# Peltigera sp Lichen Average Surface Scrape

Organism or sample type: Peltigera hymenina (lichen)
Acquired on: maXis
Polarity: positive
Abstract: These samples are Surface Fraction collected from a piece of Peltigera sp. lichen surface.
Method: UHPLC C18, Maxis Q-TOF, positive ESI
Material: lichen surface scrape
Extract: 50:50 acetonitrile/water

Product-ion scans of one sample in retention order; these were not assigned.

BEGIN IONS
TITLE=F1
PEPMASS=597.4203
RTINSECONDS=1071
168.0984 100
187.0744 71
226.9482 70
265.9548 73
280.8954 70
281.0522 88
283.2655 86
324.9181 70
409.2033 70
513.2031 70
542.4330 79
565.1293 89
570.8641 71
572.3345 73
END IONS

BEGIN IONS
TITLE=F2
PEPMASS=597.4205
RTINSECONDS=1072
81.0814 59
173.0738 60
226.9474 53
242.9340 54
269.2403 56
310.3055 53
390.4636 56
432.8304 55
435.3873 100
436.4154 64
533.8130 55
549.3339 53
553.3530 54
566.8937 59
END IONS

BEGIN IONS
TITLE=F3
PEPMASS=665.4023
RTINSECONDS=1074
136.0571 16
217.1985 10
362.9136 11
384.1958 11
495.2659 10
523.4666 17
586.4906 12
597.4343 100
598.4358 67
599.4382 21
600.4358 14
619.4141 21
663.4521 12
663.4905 24
END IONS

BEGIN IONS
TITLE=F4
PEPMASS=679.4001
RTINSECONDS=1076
162.1164 37
226.9514 100
241.1468 36
267.8768 34
311.2869 41
363.7214 35
389.2289 43
511.1300 38
529.3058 36
535.2753 40
540.9774 35
556.7985 37
639.5208 41
677.4300 75
END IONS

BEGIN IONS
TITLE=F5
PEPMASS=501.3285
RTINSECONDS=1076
169.0257 48
173.1546 49
231.1944 65
294.9470 56
353.2417 54
362.9162 57
408.3776 68
423.3622 53
424.3743 49
440.3609 51
463.3450 57
467.7898 64
488.9316 51
499.3444 100
END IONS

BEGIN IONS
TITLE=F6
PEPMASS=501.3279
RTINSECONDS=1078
123.8813 37
149.1000 38
226.9559 100
230.2126 36
245.0359 39
279.2137 40
294.9290 41
440.5336 66
448.4433 39
482.4546 38
486.1821 37
499.2590 52
499.3315 41
499.3792 37
END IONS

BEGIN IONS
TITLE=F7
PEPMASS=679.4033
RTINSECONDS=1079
133.0572 36
135.0066 42
146.1193 36
181.9599 32
226.9538 32
301.1604 34
384.2638 37
513.2722 37
535.4662 54
542.9586 36
670.3534 37
676.4827 42
677.4162 100
677.5096 35
END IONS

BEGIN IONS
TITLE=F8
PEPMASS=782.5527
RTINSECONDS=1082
103.0599 11
118.1235 12
169.1528 10
173.0842 10
184.0724 100
185.0680 12
349.2719 15
350.2757 15
507.3624 11
524.1312 11
599.5108 15
644.1153 12
779.5087 12
779.5693 11
END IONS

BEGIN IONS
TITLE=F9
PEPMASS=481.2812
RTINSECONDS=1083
126.9614 7
168.0645 8
274.0784 8
321.3269 9
338.2109 8
355.2204 43
373.2498 8
391.6909 8
423.3737 10
435.2719 8
461.4253 37
462.4215 15
479.3417 12
479.4366 100
END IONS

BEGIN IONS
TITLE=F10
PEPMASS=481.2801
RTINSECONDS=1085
173.0840 18
225.1306 29
355.2251 75
356.2228 32
390.3451 23
403.8254 23
414.3401 21
442.2971 23
461.4294 65
462.4220 26
463.4824 27
479.2965 21
479.3473 26
479.4395 100
END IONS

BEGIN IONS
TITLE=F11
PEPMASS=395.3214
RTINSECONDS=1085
105.0658 7
121.0267 7
123.1113 7
125.1314 13
135.1194 7
224.1672 7
226.9681 7
279.0035 7
323.6524 7
352.2401 7
377.3190 10
380.3083 7
393.2090 100
393.3403 7
END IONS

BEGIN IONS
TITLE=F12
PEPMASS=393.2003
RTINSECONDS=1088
111.1142 67
181.0931 51
183.8684 48
197.1349 70
205.2054 49
215.1516 58
251.1854 100
259.0968 49
266.1670 51
267.1751 60
291.9136 52
306.9075 51
375.3006 74
390.3115 71
END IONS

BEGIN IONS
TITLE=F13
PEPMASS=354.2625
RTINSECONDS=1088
109.1030 98
126.1291 89
149.1348 92
222.8441 94
265.2521 85
266.9827 100
287.1183 79
297.2735 87
329.3289 79
335.2973 94
339.2851 87
351.7339 96
352.1806 92
352.2791 79
END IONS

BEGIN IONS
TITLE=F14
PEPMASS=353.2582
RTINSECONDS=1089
44.9556 27
51.0121 36
81.0994 36
137.1121 29
217.0847 28
246.0932 33
272.1715 27
297.7365 32
315.1592 37
340.1394 25
351.1969 100
END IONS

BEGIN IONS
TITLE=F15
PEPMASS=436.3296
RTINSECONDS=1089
124.1252 43
147.1210 44
149.0263 100
153.0927 50
175.1461 43
199.0928 42
268.9370 43
274.1485 44
283.2854 64
322.1440 43
341.3445 43
357.3528 69
371.1740 43
412.8315 46
END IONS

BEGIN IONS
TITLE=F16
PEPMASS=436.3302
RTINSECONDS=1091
149.0223 42
220.1678 39
301.2842 52
302.2995 41
305.2829 39
328.6698 39
340.3447 56
357.3545 100
358.3574 56
359.3576 56
371.1540 51
381.3226 40
419.3661 38
421.3757 52
END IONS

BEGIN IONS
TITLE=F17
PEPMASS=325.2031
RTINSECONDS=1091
53.0026 43
147.1301 56
191.1851 46
228.1391 48
280.3345 68
322.2070 59
323.2689 100
END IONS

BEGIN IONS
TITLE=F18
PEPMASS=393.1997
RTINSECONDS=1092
161.1348 13
182.1632 11
201.1250 11
226.9531 10
246.0770 12
249.1603 18
273.0515 12
305.1624 10
322.9045 11
325.2091 100
325.2492 12
326.2149 53
327.2142 13
390.3228 11
END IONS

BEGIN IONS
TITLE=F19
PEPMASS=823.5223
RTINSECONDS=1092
44.9902 10
165.0363 13
217.1038 11
325.2103 12
355.2049 10
376.3125 10
379.2766 14
509.0895 11
524.3951 13
553.3383 12
737.4849 13
785.4648 12
820.7307 11
823.5337 100
END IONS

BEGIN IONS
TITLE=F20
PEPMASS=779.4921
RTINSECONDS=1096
144.1141 18
179.0236 18
184.0719 100
226.9492 26
278.1904 17
281.0460 20
337.1563 17
341.0173 17
501.3649 18
639.4993 28
640.8172 18
776.5351 20
777.4709 17
777.4930 17
END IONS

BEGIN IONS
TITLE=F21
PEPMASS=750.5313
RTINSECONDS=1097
162.1119 52
186.8869 53
217.1169 52
320.2626 61
325.2124 52
464.2596 54
469.3592 53
491.9968 55
582.3494 68
598.6432 61
611.4552 59
627.1512 56
709.3817 96
711.3755 100
END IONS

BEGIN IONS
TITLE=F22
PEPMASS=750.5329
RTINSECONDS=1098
151.0750 6
226.9575 6
243.9527 5
307.2206 7
337.2710 6
469.2989 7
473.0836 6
533.6157 6
565.2148 6
648.7818 7
687.4391 5
710.3901 9
712.3889 7
750.5428 100
END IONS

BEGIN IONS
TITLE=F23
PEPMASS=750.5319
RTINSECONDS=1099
115.1059 72
217.1112 71
228.1216 56
236.1604 57
292.8388 58
320.2445 67
469.2906 57
502.8723 60
631.4600 60
685.4304 69
686.4243 74
687.4343 63
709.3758 100
711.3803 78
END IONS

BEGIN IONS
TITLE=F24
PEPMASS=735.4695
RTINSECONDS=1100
173.0748 40
191.9076 23
217.1037 38
226.9445 33
236.1512 57
287.1987 24
474.3836 100
475.3614 37
482.3934 25
496.8471 25
498.3790 77
599.5089 42
610.3876 23
676.8661 25
END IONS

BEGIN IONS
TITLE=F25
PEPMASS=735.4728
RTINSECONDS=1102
158.9637 49
178.0863 29
226.9431 58
236.1494 100
261.1523 30
309.7393 30
362.9084 48
474.3737 90
475.3912 45
480.3769 30
498.3782 32
664.4174 33
723.1374 31
733.5386 31
END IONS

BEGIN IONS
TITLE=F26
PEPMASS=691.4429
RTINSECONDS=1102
189.1700 66
222.2039 61
244.9876 75
297.2299 53
299.2647 52
333.9365 65
351.9811 62
409.3502 71
541.3739 65
547.4761 53
557.4216 54
687.4308 100
687.9392 81
689.5830 76
END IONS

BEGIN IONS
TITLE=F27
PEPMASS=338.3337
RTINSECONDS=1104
87.8944 8
128.1074 9
149.1308 8
184.1620 17
209.1919 8
212.1949 9
226.2514 8
254.2496 9
256.2579 8
283.1103 9
303.3061 8
321.3138 24
322.3179 10
338.3381 100
END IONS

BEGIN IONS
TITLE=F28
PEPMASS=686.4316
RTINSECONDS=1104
150.1263 41
163.0602 40
164.1013 44
226.9481 100
227.9551 40
330.2229 36
430.9104 42
491.3630 36
547.4627 40
549.8730 38
617.5347 37
618.4358 48
683.5772 40
684.4506 62
END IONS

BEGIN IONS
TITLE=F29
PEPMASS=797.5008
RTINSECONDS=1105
85.8908 8
128.0423 7
135.1169 7
159.1548 7
184.0740 8
203.0572 8
243.0895 7
376.3075 12
456.3093 10
519.2895 100
520.2958 54
676.4078 8
735.4962 9
793.5613 12
END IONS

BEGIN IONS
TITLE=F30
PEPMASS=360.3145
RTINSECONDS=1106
47.9641 67
118.1232 53
123.0052 78
158.9666 100
166.0860 59
213.2185 51
226.9434 55
226.9798 61
240.2172 61
301.1380 49
358.3759 57
END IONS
